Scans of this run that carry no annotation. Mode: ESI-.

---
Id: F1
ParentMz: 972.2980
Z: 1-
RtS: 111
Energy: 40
mz: [217.157, 301.003, 322.096, 337.209, 341.230, 558.505, 915.089]
relInt: [100, 20, 13, 14, 11, 13, 12]

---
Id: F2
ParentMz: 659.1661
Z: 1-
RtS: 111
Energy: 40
mz: [140.866, 160.928, 261.804, 300.971, 301.006]
relInt: [73, 72, 75, 74, 100]

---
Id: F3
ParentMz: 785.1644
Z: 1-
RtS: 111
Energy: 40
mz: [93.106, 96.960, 145.067, 300.985, 307.730]
relInt: [36, 46, 34, 100, 37]

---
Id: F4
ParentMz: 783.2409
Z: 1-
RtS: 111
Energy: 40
mz: [86.045, 89.113, 117.018, 223.183, 300.991, 709.850]
relInt: [10, 10, 17, 11, 100, 26]

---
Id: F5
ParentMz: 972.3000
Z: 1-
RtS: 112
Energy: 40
mz: [156.578, 158.990, 220.460, 300.411, 801.982]
relInt: [24, 20, 100, 23, 23]

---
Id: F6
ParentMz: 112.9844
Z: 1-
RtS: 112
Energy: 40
mz: [50.636, 55.857, 62.427, 67.605]
relInt: [54, 58, 100, 65]

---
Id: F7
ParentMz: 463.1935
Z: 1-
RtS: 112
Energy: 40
mz: [59.013, 66.078, 110.983, 119.035, 126.965, 230.111, 235.980, 283.130, 300.963, 301.006, 437.219, 445.182]
relInt: [34, 18, 17, 18, 18, 20, 20, 18, 40, 100, 16, 79]

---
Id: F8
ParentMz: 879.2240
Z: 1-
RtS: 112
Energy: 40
mz: [62.414, 64.781, 67.197, 67.250, 102.286, 143.570, 174.561, 175.995, 214.510, 300.994]
relInt: [13, 8, 9, 7, 9, 8, 8, 8, 100, 36]

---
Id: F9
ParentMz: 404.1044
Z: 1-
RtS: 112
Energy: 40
mz: [61.987, 78.958, 96.959, 235.905, 264.032, 295.922, 300.989, 346.058]
relInt: [42, 6, 100, 5, 5, 5, 16, 9]

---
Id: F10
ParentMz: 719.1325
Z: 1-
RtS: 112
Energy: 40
mz: [139.026, 232.808, 246.062, 300.990, 339.926, 465.479, 506.808, 525.234, 549.167, 709.775]
relInt: [14, 15, 13, 100, 15, 14, 16, 14, 15, 35]

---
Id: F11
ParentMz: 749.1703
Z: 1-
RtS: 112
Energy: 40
mz: [238.212, 300.965, 301.008, 307.847, 313.256, 343.011, 709.769]
relInt: [18, 52, 100, 20, 18, 19, 49]

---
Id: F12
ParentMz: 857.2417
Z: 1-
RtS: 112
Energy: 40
mz: [300.942, 300.965, 301.007, 709.798]
relInt: [66, 56, 100, 58]

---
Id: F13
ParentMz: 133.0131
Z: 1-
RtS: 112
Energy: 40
mz: [53.324, 62.447, 62.450, 94.355, 101.529, 108.813]
relInt: [76, 100, 99, 80, 81, 78]

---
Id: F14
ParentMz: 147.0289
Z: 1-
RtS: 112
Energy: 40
mz: [50.704, 62.456, 62.507, 140.895, 144.138]
relInt: [38, 40, 100, 35, 36]

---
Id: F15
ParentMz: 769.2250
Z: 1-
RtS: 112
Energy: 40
mz: [125.033, 300.978, 665.706, 734.830]
relInt: [41, 100, 46, 55]

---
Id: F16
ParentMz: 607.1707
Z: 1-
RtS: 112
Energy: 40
mz: [56.965, 84.113, 133.110, 244.224, 300.972, 301.015, 467.873]
relInt: [16, 16, 17, 17, 100, 63, 19]

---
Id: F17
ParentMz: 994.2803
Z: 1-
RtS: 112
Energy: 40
mz: [143.088, 215.781, 215.806, 268.236, 300.992, 817.341, 913.632]
relInt: [10, 13, 100, 10, 33, 12, 11]

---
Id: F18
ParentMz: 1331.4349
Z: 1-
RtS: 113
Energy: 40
mz: [102.952, 124.021, 192.134, 300.867, 300.931, 300.991, 301.048, 301.109, 503.480, 649.854, 665.218, 714.187]
relInt: [18, 15, 18, 18, 19, 100, 27, 16, 17, 19, 20, 25]

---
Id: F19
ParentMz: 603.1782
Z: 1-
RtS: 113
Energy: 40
mz: [71.013, 85.029, 96.960, 98.956, 113.025, 131.035, 132.040, 300.985, 314.087, 334.870, 430.094, 532.635, 543.162, 603.180]
relInt: [23, 23, 8, 9, 23, 11, 7, 21, 8, 9, 10, 8, 15, 100]

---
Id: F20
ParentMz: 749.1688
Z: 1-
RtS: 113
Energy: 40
mz: [84.052, 158.994, 208.120, 300.970, 301.006, 467.718, 561.453]
relInt: [52, 48, 48, 99, 100, 66, 51]

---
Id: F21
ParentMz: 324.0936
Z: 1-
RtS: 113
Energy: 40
mz: [76.090, 78.958, 80.964, 128.034, 128.864, 143.976, 146.047, 300.980]
relInt: [15, 15, 24, 100, 13, 14, 38, 89]

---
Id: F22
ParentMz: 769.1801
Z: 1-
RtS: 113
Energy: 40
mz: [61.945, 300.983, 410.234, 496.503, 520.319, 683.448]
relInt: [19, 100, 20, 20, 22, 22]

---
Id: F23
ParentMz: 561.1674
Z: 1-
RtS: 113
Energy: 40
mz: [56.930, 63.030, 96.960, 96.969, 117.069, 121.119, 158.863, 193.899, 300.967, 301.009, 425.236, 561.175]
relInt: [20, 23, 91, 33, 23, 23, 24, 25, 53, 100, 26, 86]

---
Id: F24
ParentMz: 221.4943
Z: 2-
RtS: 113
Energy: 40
mz: [59.013, 62.374, 71.013, 85.029, 92.995, 101.024, 113.002, 113.024, 131.035, 174.920, 177.916, 192.931, 203.057, 217.707]
relInt: [32, 24, 33, 29, 68, 34, 29, 30, 22, 34, 19, 50, 23, 100]

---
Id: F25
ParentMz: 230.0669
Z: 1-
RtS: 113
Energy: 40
mz: [82.029, 98.025, 99.925, 102.056, 109.946, 127.843, 168.067, 181.901, 185.927, 185.963, 202.059, 211.958, 212.057, 230.070]
relInt: [50, 51, 91, 97, 38, 43, 64, 41, 54, 44, 50, 88, 81, 100]

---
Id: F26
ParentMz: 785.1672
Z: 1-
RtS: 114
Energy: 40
mz: [58.914, 96.959, 134.044, 300.997, 409.205, 461.387, 479.407, 710.012]
relInt: [13, 24, 14, 100, 16, 15, 14, 25]

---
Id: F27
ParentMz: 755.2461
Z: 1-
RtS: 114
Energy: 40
mz: [76.932, 267.185, 300.972, 301.015, 709.966]
relInt: [21, 26, 100, 64, 45]

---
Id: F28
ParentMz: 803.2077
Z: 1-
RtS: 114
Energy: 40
mz: [82.082, 159.898, 274.081, 300.995, 511.017, 710.577]
relInt: [15, 14, 14, 100, 16, 29]

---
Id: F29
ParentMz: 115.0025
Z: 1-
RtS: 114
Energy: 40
mz: [56.150, 62.401, 67.149, 71.013]
relInt: [39, 100, 46, 80]

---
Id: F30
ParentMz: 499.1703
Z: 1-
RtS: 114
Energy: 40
mz: [301.006, 351.898, 445.191, 463.202, 499.172]
relInt: [55, 11, 44, 13, 100]

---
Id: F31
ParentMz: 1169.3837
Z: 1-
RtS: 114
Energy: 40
mz: [114.031, 278.945, 300.989, 468.340, 470.231, 709.143]
relInt: [14, 12, 100, 16, 14, 34]

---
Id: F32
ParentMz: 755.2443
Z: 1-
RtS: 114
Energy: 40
mz: [53.021, 300.969, 301.010, 380.458, 519.160]
relInt: [27, 48, 100, 42, 35]

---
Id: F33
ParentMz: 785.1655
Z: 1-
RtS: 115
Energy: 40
mz: [61.983, 96.960, 300.995, 308.233, 474.261]
relInt: [40, 42, 100, 43, 51]

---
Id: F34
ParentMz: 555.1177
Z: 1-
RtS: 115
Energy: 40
mz: [87.008, 213.003, 214.154, 214.174, 301.004]
relInt: [21, 23, 17, 100, 24]

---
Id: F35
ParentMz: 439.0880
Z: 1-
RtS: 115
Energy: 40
mz: [78.958, 89.037, 96.960, 96.969, 155.064, 176.141, 205.881, 300.966, 301.009, 388.819]
relInt: [19, 5, 100, 76, 6, 6, 6, 22, 42, 6]

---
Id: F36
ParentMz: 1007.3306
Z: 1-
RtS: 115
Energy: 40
mz: [152.029, 158.825, 300.976, 313.940, 435.708, 572.797, 710.154, 792.795]
relInt: [22, 23, 100, 25, 22, 23, 25, 21]

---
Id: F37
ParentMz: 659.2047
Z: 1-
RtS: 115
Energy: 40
mz: [282.104, 300.938, 301.000, 627.870]
relInt: [37, 40, 100, 38]

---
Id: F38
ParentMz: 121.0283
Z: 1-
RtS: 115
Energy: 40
mz: [50.207, 50.565, 59.469, 62.397, 70.823, 97.509, 121.028]
relInt: [6, 6, 5, 10, 6, 7, 100]

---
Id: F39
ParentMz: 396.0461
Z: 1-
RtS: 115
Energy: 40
mz: [58.049, 91.113, 128.036, 150.017, 167.045, 300.996, 328.063, 330.037, 350.040]
relInt: [11, 13, 15, 19, 11, 16, 41, 14, 100]

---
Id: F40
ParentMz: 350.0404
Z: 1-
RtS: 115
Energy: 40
mz: [128.036, 144.046, 150.017, 160.008, 167.045, 181.991, 199.017, 217.795, 217.820, 300.979, 301.013, 304.057, 350.040]
relInt: [34, 24, 11, 26, 22, 32, 20, 47, 19, 19, 11, 33, 100]

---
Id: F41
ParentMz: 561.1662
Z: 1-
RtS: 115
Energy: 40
mz: [96.960, 96.969, 261.947, 300.980, 561.174]
relInt: [97, 58, 31, 84, 100]

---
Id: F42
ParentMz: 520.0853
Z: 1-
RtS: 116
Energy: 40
mz: [82.076, 111.008, 191.022, 300.969, 301.008]
relInt: [30, 67, 100, 65, 47]

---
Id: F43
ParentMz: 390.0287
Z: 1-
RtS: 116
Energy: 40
mz: [79.035, 183.994, 199.972, 214.228, 214.254, 241.017, 298.036, 300.999, 310.001, 310.040, 344.024, 390.034]
relInt: [8, 19, 10, 17, 100, 15, 40, 31, 11, 28, 93, 15]

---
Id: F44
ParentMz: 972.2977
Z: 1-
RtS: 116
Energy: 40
mz: [93.941, 142.170, 158.871, 162.863, 213.269, 241.015, 300.974, 301.017, 498.678, 750.286]
relInt: [5, 5, 5, 5, 100, 5, 19, 10, 6, 5]

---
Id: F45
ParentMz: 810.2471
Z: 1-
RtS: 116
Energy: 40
mz: [124.097, 253.009, 300.987, 469.957]
relInt: [33, 35, 100, 31]

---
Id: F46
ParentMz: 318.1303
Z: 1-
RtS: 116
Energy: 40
mz: [74.024, 124.141, 158.801, 161.894, 176.125, 219.152, 219.174, 300.988, 306.157, 311.881, 318.135]
relInt: [37, 28, 31, 28, 27, 53, 100, 63, 29, 32, 90]

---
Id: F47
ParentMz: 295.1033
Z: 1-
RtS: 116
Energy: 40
mz: [59.013, 71.013, 85.029, 89.023, 101.023, 113.024, 119.035, 131.091, 133.052, 157.205, 163.037, 164.927, 217.175, 295.103]
relInt: [35, 17, 4, 27, 13, 9, 7, 3, 3, 2, 3, 3, 3, 100]

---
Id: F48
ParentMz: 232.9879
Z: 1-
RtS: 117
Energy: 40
mz: [69.057, 93.049, 96.959, 96.969, 145.008, 151.969, 158.937, 160.893, 188.946, 188.998, 214.916, 216.259, 232.991]
relInt: [10, 9, 22, 19, 87, 11, 13, 13, 13, 75, 23, 100, 91]

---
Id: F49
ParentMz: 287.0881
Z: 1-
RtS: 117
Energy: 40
mz: [58.934, 138.848, 151.021, 175.871, 190.988, 241.085]
relInt: [44, 39, 39, 40, 51, 100]

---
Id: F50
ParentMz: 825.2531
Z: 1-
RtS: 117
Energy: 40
mz: [256.278, 298.975, 300.971, 301.015, 657.950, 710.186, 740.888]
relInt: [31, 32, 100, 84, 28, 55, 31]

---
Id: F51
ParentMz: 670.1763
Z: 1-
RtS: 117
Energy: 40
mz: [61.024, 124.010, 172.199, 300.991]
relInt: [32, 41, 39, 100]

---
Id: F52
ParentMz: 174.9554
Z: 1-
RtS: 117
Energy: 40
mz: [117.018, 118.965, 146.960, 174.955]
relInt: [3, 32, 100, 15]

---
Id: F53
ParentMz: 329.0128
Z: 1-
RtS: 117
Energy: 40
mz: [111.009, 128.036, 129.039, 150.017, 151.022, 181.059, 182.065, 191.019, 207.041, 208.044, 239.083, 251.087, 295.079, 300.999]
relInt: [59, 57, 39, 80, 68, 89, 78, 100, 39, 50, 93, 51, 69, 98]

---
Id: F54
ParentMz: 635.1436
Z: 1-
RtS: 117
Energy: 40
mz: [67.018, 116.066, 146.966, 216.854, 216.880, 218.109, 300.994, 301.366, 316.198, 633.070]
relInt: [13, 15, 14, 37, 100, 19, 37, 14, 18, 17]

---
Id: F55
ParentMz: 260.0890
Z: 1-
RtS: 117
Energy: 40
mz: [74.024, 127.109, 128.036, 141.067, 150.152, 167.046, 198.090, 242.081, 260.091]
relInt: [28, 24, 70, 58, 26, 42, 30, 100, 70]

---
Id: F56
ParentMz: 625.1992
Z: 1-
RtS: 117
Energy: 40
mz: [71.013, 72.064, 99.132, 179.057, 300.992]
relInt: [27, 24, 26, 29, 100]

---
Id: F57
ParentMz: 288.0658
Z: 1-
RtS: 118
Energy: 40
mz: [74.024, 86.990, 116.018, 127.052, 160.006, 167.046, 167.084, 169.062, 179.047, 210.090, 215.790, 215.817, 254.079, 288.067]
relInt: [11, 9, 8, 22, 100, 11, 18, 8, 12, 9, 37, 24, 35, 27]

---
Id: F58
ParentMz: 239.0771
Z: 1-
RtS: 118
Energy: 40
mz: [58.995, 74.990, 96.960, 102.956, 130.992, 135.984, 136.991, 151.043, 164.892, 208.926, 221.068]
relInt: [29, 62, 23, 19, 16, 30, 100, 33, 18, 18, 27]

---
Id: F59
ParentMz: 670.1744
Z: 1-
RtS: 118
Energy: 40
mz: [64.888, 178.082, 300.975, 328.060, 510.964, 526.278]
relInt: [48, 52, 100, 51, 54, 49]

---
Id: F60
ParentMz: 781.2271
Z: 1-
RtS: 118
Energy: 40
mz: [61.949, 141.071, 215.873, 215.896, 215.917, 233.739, 300.968, 301.017, 407.056]
relInt: [16, 17, 61, 100, 38, 18, 53, 28, 19]

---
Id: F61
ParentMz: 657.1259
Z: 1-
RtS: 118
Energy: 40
mz: [70.067, 235.116, 300.966, 301.008, 367.225, 525.413, 642.918, 646.719]
relInt: [22, 20, 40, 100, 22, 19, 18, 19]

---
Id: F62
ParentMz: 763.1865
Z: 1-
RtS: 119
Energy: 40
mz: [80.047, 96.960, 257.830, 300.983, 303.945, 728.962, 747.881]
relInt: [42, 65, 48, 100, 44, 53, 52]

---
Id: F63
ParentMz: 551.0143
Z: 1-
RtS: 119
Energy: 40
mz: [81.919, 126.991, 300.966, 358.990, 415.884, 505.173]
relInt: [34, 34, 33, 66, 44, 100]

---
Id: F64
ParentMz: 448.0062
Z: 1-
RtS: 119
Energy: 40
mz: [78.958, 96.959, 207.041, 214.030, 214.060, 214.100, 214.134, 215.878, 215.900, 215.920, 238.084, 300.971, 310.368, 328.058]
relInt: [13, 100, 16, 16, 44, 63, 13, 49, 56, 20, 21, 26, 15, 76]

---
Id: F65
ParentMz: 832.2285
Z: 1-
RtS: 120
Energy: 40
mz: [62.396, 69.262, 93.471, 114.584, 189.030, 215.551, 215.577, 300.990, 356.503, 484.638, 574.997]
relInt: [21, 13, 14, 14, 14, 100, 53, 51, 14, 15, 16]

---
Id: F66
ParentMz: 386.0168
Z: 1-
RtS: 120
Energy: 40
mz: [58.958, 83.117, 150.018, 214.777, 242.979, 261.048, 300.988, 328.058, 350.044]
relInt: [19, 19, 22, 23, 21, 17, 38, 100, 42]

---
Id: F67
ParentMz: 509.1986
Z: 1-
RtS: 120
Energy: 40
mz: [218.808, 218.833, 300.977, 308.792, 445.188, 456.852]
relInt: [41, 100, 29, 20, 46, 25]

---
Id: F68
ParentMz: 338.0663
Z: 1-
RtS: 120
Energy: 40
mz: [74.024, 128.035, 143.046, 181.063, 215.261, 215.867, 215.887, 215.910, 215.939, 272.091, 300.972, 301.005, 315.213]
relInt: [19, 57, 32, 23, 23, 33, 100, 70, 31, 38, 28, 41, 22]

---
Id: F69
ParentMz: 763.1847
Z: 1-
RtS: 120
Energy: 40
mz: [53.964, 96.960, 216.891, 216.917, 246.227, 300.995, 421.851, 470.086]
relInt: [16, 21, 100, 47, 20, 44, 19, 19]

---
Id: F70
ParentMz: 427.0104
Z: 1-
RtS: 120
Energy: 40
mz: [87.008, 96.960, 111.009, 191.022, 214.239, 291.796, 300.993, 307.083, 329.073]
relInt: [30, 32, 100, 95, 47, 24, 43, 52, 23]

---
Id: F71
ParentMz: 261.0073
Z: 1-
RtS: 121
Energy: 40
mz: [74.103, 78.958, 90.934, 96.969, 119.050, 126.949, 129.014, 163.040, 170.939, 173.004, 181.052, 214.930, 216.996, 261.010]
relInt: [15, 21, 15, 41, 31, 51, 32, 24, 46, 31, 65, 27, 45, 100]

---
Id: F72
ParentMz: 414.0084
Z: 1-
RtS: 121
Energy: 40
mz: [90.123, 100.869, 208.970, 215.002, 215.028, 215.970, 225.144, 238.963, 273.314, 300.967, 301.002, 349.991]
relInt: [10, 10, 16, 41, 100, 12, 13, 20, 11, 13, 34, 50]

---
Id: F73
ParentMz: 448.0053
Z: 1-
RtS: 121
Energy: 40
mz: [78.958, 96.959, 128.035, 181.060, 197.861, 207.041, 300.997, 328.059, 388.291]
relInt: [9, 100, 8, 15, 9, 9, 45, 54, 8]

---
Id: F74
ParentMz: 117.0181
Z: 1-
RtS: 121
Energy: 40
mz: [55.027, 73.029, 114.982]
relInt: [66, 100, 67]

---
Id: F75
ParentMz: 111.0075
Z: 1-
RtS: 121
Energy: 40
mz: [53.788, 85.845, 90.263, 91.205, 111.009]
relInt: [37, 46, 39, 35, 100]

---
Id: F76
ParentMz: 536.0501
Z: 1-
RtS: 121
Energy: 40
mz: [191.022, 298.037, 300.976, 344.026, 355.203]
relInt: [53, 47, 100, 73, 51]

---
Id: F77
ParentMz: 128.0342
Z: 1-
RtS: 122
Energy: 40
mz: [52.650, 55.421, 62.345, 64.730, 68.037, 74.002, 103.992, 107.362, 115.232]
relInt: [79, 69, 78, 100, 86, 86, 76, 76, 77]

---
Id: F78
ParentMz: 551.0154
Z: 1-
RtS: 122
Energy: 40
mz: [102.926, 287.816, 300.969, 301.011, 332.199, 347.039, 358.992, 413.897]
relInt: [30, 26, 67, 100, 28, 26, 67, 25]

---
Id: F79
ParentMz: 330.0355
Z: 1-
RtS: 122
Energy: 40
mz: [128.034, 150.016, 167.044, 181.058, 207.041, 215.874, 215.895, 215.918, 221.057, 227.026, 238.084, 250.084, 294.073, 300.980]
relInt: [65, 87, 38, 88, 22, 36, 79, 37, 40, 100, 58, 30, 27, 33]

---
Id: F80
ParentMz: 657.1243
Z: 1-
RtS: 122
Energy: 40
mz: [50.954, 61.052, 260.757, 300.982, 306.081, 480.003, 521.345]
relInt: [17, 17, 17, 100, 45, 19, 20]

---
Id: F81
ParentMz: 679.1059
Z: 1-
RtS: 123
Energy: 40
mz: [242.004, 300.988, 328.061, 641.379]
relInt: [33, 100, 59, 36]

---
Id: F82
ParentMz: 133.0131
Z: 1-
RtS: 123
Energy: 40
mz: [51.071, 63.444, 83.623, 83.787]
relInt: [79, 88, 92, 100]

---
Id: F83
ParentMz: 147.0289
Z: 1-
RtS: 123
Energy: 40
mz: [55.710, 62.448, 62.451, 63.904, 69.207, 116.207, 117.236]
relInt: [55, 100, 97, 59, 54, 66, 58]

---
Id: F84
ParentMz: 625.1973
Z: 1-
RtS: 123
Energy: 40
mz: [56.929, 61.928, 134.117, 153.942, 159.906, 215.009, 215.036, 301.001, 449.794, 587.374]
relInt: [12, 11, 14, 12, 16, 100, 55, 34, 13, 13]

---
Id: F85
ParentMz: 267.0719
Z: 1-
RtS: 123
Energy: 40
mz: [59.013, 69.013, 71.013, 85.029, 102.104, 110.024, 113.024, 135.032, 147.030, 151.027, 198.958, 214.874, 267.072]
relInt: [19, 11, 20, 15, 12, 15, 27, 19, 20, 27, 12, 13, 100]

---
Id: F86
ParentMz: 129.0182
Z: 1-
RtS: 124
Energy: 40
mz: [57.044, 61.968, 83.005, 85.029, 85.867, 101.024]
relInt: [33, 38, 42, 100, 35, 61]

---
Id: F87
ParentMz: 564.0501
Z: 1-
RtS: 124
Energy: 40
mz: [77.093, 121.108, 158.941, 214.209, 300.988, 350.900, 460.047]
relInt: [6, 7, 7, 100, 32, 7, 11]

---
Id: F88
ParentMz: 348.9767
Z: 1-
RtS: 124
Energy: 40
mz: [59.014, 60.010, 61.006, 86.969, 87.008, 100.071, 148.972, 210.968, 280.991, 300.972, 301.012]
relInt: [40, 30, 32, 37, 63, 32, 39, 34, 100, 80, 81]

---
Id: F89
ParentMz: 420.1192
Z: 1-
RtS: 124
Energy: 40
mz: [158.912, 257.274, 300.994]
relInt: [15, 14, 100]

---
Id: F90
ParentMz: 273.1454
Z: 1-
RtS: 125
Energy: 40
mz: [87.008, 128.035, 129.039, 136.986, 143.047, 144.050, 148.978, 158.980, 168.947, 176.899, 193.060, 204.974, 214.765, 255.087]
relInt: [27, 36, 31, 23, 48, 41, 15, 16, 16, 16, 19, 14, 100, 13]

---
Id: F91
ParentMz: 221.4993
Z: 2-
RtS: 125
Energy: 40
mz: [59.013, 71.013, 75.009, 85.029, 90.657, 92.995, 101.024, 113.002, 174.920, 177.018, 192.931, 206.024, 215.477, 300.977]
relInt: [15, 16, 13, 12, 11, 53, 11, 30, 14, 10, 27, 14, 100, 20]

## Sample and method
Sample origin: Triticum aestivum
MS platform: Thermo Q Exactive HF-X Orbitrap
Preparation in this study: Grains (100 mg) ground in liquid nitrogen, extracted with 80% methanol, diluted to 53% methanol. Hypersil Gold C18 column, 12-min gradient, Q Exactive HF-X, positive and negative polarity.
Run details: method: negative polarity, C18; extract: 80% methanol; strain: Zhengmai 7698; material: grain; cultivar: ZM7698
Title: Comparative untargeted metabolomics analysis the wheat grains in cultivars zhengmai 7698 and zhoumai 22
